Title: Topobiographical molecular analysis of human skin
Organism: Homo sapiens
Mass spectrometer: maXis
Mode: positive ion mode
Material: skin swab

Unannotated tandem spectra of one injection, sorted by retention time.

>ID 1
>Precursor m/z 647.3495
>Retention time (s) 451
133.0848,0.020
142.9381,0.035
149.0226,0.013
195.0644,0.020
221.0766,0.015
225.1465,0.011
239.0875,0.036
243.1180,0.019
244.1276,0.012
265.1021,0.028
283.1102,0.019
309.1350,0.017
347.2497,0.027
391.2913,0.017
403.2299,0.011
435.3022,0.017
501.3786,0.014
527.3926,0.166
528.3924,0.048
529.3952,0.011
543.3849,0.040
559.2826,0.012
560.2884,0.011
567.3873,0.028
567.4495,0.020
568.4787,0.050
569.4833,0.022
647.3422,1.000
$$$$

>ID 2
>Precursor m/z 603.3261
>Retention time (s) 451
89.0592,0.071
124.9883,0.052
133.0859,0.087
142.9438,0.057
143.0858,0.055
177.0476,0.065
177.1107,0.057
195.0681,0.106
197.2316,0.055
215.1267,0.060
221.1433,0.057
234.1910,0.063
243.1067,0.060
283.1916,0.052
285.2763,0.093
309.2001,0.065
328.1322,0.052
351.2020,0.055
435.3065,0.057
439.3398,0.068
445.1848,0.057
483.3683,0.120
484.3705,0.079
523.3638,0.093
523.4174,0.267
524.4499,0.199
525.4433,0.090
603.3182,1.000
$$$$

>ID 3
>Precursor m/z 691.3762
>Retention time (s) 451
142.9349,0.077
155.0709,0.033
221.0743,0.042
227.1347,0.034
239.0858,0.111
257.0075,0.036
266.0969,0.033
283.1193,0.058
287.1398,0.033
323.2669,0.033
337.1060,0.033
345.0591,0.034
391.2800,0.047
398.2312,0.039
428.9835,0.033
435.3217,0.039
528.4039,0.036
567.3945,0.039
568.4735,0.042
571.4177,0.239
572.4214,0.139
573.4374,0.033
589.4339,0.048
591.4282,0.045
603.3160,0.052
629.4475,0.039
689.4802,0.052
691.3688,1.000
$$$$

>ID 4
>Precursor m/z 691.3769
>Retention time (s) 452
142.9384,0.021
177.1138,0.040
221.0782,0.032
221.1343,0.023
236.2200,0.025
237.0641,0.023
239.0869,0.064
266.0937,0.021
309.1320,0.036
310.1258,0.021
353.1582,0.030
354.1667,0.023
366.1400,0.028
382.1813,0.022
459.0802,0.024
516.3897,0.023
527.3868,0.042
528.3884,0.044
560.3472,0.026
563.9250,0.022
571.4202,0.327
572.4165,0.122
573.4260,0.025
576.8828,0.022
590.4243,0.030
591.4299,0.066
611.4097,0.028
691.3676,1.000
$$$$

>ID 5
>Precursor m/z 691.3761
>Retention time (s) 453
102.0674,0.014
142.9354,0.021
195.0588,0.021
221.0763,0.014
239.0914,0.029
264.0995,0.013
283.1199,0.029
287.1475,0.025
296.9756,0.015
308.2498,0.015
309.1242,0.028
311.1924,0.014
313.3156,0.017
323.2378,0.013
328.1465,0.013
365.1311,0.014
381.9596,0.013
391.2828,0.021
571.4171,0.171
572.4199,0.086
573.4274,0.026
587.4067,0.018
590.4261,0.021
591.4307,0.022
611.4716,0.019
612.4873,0.021
689.4859,0.029
691.3675,1.000
$$$$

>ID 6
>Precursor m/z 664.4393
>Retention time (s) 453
103.9642,0.067
129.9872,0.074
133.0859,0.077
141.1139,0.116
202.9884,0.067
251.0409,0.084
337.1004,0.130
351.2168,0.070
371.2285,0.088
439.3730,0.067
489.8447,0.077
523.4150,0.060
567.4454,0.179
568.4500,0.077
569.4430,0.067
584.3846,0.070
584.4725,1.000
585.4725,0.375
586.4756,0.049
588.1699,0.046
589.4227,0.186
$$$$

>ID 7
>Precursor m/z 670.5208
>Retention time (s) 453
146.0667,0.055
233.8260,0.052
283.2635,0.445
284.2704,0.143
287.9893,0.049
334.1540,0.049
353.0934,0.057
399.2990,0.070
545.4063,0.135
547.4070,0.052
584.4790,0.057
589.4301,1.000
590.4302,0.344
591.4297,0.094
626.4183,0.055
653.4781,0.042
654.4716,0.078
655.5176,0.099
667.4696,0.057
$$$$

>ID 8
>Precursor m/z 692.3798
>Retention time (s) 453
181.0780,0.064
193.0435,0.059
199.0955,0.064
199.1208,0.059
232.1296,0.059
239.0855,0.080
265.0762,0.070
274.9978,0.062
276.1431,0.078
309.1273,0.072
391.2834,0.072
439.3730,0.067
477.3148,0.064
527.4015,0.105
552.1412,0.070
571.4176,0.587
572.4161,0.359
573.4255,0.070
587.4164,0.067
591.4350,0.072
611.4744,0.166
612.4714,0.107
613.5082,0.067
680.9825,0.083
688.4446,0.064
689.4882,0.064
689.9919,0.062
692.3705,1.000
$$$$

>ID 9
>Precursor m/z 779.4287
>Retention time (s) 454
105.0679,0.038
132.8887,0.036
133.0859,0.038
139.0714,0.035
239.0873,0.031
249.1576,0.035
285.2831,0.033
310.2847,0.035
310.3793,0.031
389.9509,0.039
429.6961,0.036
435.3068,0.036
441.2146,0.033
445.2729,0.035
615.4503,0.057
656.5332,0.044
659.4753,0.292
660.4767,0.127
661.4800,0.036
677.4769,0.042
678.4830,0.101
679.4884,0.112
691.3796,0.058
692.3623,0.042
699.5292,0.044
700.5228,0.069
703.0863,0.031
779.4203,1.000
$$$$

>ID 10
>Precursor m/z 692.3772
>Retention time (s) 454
142.0863,0.157
197.2288,0.133
212.1365,0.145
265.1766,0.181
283.1136,0.319
283.2652,0.157
285.1622,0.127
287.1393,0.145
294.2581,0.169
313.3109,0.163
320.1823,0.127
331.1679,0.139
333.2044,0.127
338.1071,0.133
353.1047,0.139
381.2722,0.151
424.2242,0.127
527.3967,0.175
540.3160,0.133
571.4197,1.000
572.4274,0.235
611.4741,0.530
680.9828,0.145
681.4728,0.145
684.9333,0.163
689.4919,0.187
690.0021,0.289
692.3708,0.518
$$$$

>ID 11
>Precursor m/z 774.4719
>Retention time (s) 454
121.0260,0.041
137.0461,0.062
170.0911,0.045
195.0514,0.054
233.0824,0.041
236.9525,0.041
297.2224,0.043
320.1289,0.045
347.2377,0.041
615.4500,0.050
659.4642,0.174
673.5322,0.068
674.5112,0.089
677.3732,0.041
677.4788,1.000
678.4822,0.343
679.4890,0.107
680.4936,0.045
683.2277,0.041
722.2566,0.043
770.3223,0.060
$$$$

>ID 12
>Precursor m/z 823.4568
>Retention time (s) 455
225.0271,0.032
233.1759,0.037
239.0842,0.032
242.1095,0.032
261.1644,0.037
265.1560,0.027
351.2094,0.034
445.0883,0.038
510.4565,0.030
568.2433,0.032
606.2074,0.035
689.6241,0.030
703.4965,0.112
704.5063,0.074
721.5152,0.117
722.5073,0.133
723.5079,0.096
724.5184,0.032
735.3700,0.043
735.4052,0.051
743.5158,0.034
744.5591,0.027
778.5215,0.042
779.4174,0.037
779.4816,0.034
811.5577,0.027
821.2974,0.030
823.4468,1.000
$$$$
